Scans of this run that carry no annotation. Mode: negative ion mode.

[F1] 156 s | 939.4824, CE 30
strong (>30%): 939.484
medium (5-30%): 923.543
weak (<5%): 379.135 889.558 923.480 923.507 923.579

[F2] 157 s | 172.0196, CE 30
strong (>30%): 134.049
medium (5-30%): 107.039

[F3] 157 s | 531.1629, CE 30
strong (>30%): 531.168
weak (<5%): 481.312

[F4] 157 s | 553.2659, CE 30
strong (>30%): 553.266
weak (<5%): 225.010

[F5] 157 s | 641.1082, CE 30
strong (>30%): 553.253 553.278 597.188 605.162 623.192

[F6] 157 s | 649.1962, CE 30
strong (>30%): 531.167 535.169 607.181 611.187 613.232 643.164
medium (5-30%): 356.996 563.193
weak (<5%): 503.182 505.195 533.154 533.179 534.162 539.201 567.216

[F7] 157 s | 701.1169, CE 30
strong (>30%): 92.928
medium (5-30%): 530.140 531.170 547.151 561.176 579.122 607.191 623.190 625.089 629.167 638.121 641.142 643.137 643.178 665.128 665.170 701.121
weak (<5%): 638.148

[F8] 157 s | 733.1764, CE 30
strong (>30%): 124.991
weak (<5%): 733.181

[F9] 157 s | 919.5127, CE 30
strong (>30%): 919.521
weak (<5%): 379.127 397.132 655.338 883.552 916.563

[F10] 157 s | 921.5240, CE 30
strong (>30%): 921.531
weak (<5%): 607.324 625.339 861.555 885.553 919.495 919.530

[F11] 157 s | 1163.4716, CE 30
strong (>30%): 555.284 1163.481

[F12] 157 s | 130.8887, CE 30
strong (>30%): 130.891

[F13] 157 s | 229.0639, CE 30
strong (>30%): 46.997 71.017 99.013 112.988 143.003 148.040
medium (5-30%): 41.004 96.960 142.994

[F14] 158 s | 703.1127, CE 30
strong (>30%): 92.928 94.925 555.280 563.150 607.188 645.154
medium (5-30%): 94.981 531.165 533.171 548.136 563.174 584.168 609.143 635.086 643.134 643.164 651.410 667.144 667.181
weak (<5%): 623.219 629.442

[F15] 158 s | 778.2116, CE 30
strong (>30%): 643.161
medium (5-30%): 607.180
weak (<5%): 134.046 531.162 742.239

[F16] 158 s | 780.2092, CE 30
strong (>30%): 645.156
medium (5-30%): 607.179 644.162
weak (<5%): 134.047 531.162 533.166 609.182 643.158

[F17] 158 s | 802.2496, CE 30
strong (>30%): 607.187 667.197
medium (5-30%): 134.048 531.169 645.159 645.209 710.196 742.225 742.249 752.523 752.572
weak (<5%): 531.140 643.162 645.134

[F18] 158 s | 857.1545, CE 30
strong (>30%): 248.974

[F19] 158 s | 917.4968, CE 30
strong (>30%): 917.495
weak (<5%): 397.127 579.281 881.202

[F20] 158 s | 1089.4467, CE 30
strong (>30%): 1089.450
medium (5-30%): 481.253
weak (<5%): 1085.939

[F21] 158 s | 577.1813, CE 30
strong (>30%): 302.991 304.987 462.293
medium (5-30%): 267.007 284.981 303.975 483.267 541.203 550.294
weak (<5%): 212.939 267.031

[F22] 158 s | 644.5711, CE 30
strong (>30%): 532.169 608.186
medium (5-30%): 531.167 533.170 564.197 607.182
weak (<5%): 504.174 536.200 576.162 609.183

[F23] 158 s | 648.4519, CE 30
strong (>30%): 534.170 610.187
medium (5-30%): 532.167 566.199 608.185 648.458
weak (<5%): 201.149 506.177 531.162 533.175 536.173 538.205 576.159 578.161 612.184 644.161 644.188 645.160

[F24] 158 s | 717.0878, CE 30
strong (>30%): 643.157
medium (5-30%): 108.907 623.164 643.200 648.162 648.481 681.201
weak (<5%): 679.155

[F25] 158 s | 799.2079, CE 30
strong (>30%): 129.021 607.180 609.207 707.209 737.226
medium (5-30%): 191.022

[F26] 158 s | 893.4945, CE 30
strong (>30%): 836.009 857.537

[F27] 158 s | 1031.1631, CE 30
strong (>30%): 422.975
medium (5-30%): 1031.171

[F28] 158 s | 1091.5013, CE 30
strong (>30%): 481.252 482.265 483.258 483.282
medium (5-30%): 1031.386

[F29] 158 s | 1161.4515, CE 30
strong (>30%): 553.269 1091.459 1161.461

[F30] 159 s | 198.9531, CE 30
strong (>30%): 43.000 116.926

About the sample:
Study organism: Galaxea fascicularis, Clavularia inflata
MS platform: ABI Sciex 6600 TripleTOF
Preparation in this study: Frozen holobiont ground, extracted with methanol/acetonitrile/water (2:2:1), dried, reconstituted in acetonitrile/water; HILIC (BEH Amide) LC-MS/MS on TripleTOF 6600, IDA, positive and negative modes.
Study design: Two symbiotic corals, the stony coral Galaxea fascicularis and the soft coral Clavularia inflata, were exposed to acute heat stress (33 °C for 72 h) or kept at 27 °C. Whole holobiont metabolomes were compared to identify lineage-specific thermal responses.
Sample: material: whole coral holobiont; method: HILIC, negative mode; time: 72 h; treatment: heat stress (33 °C)
Project: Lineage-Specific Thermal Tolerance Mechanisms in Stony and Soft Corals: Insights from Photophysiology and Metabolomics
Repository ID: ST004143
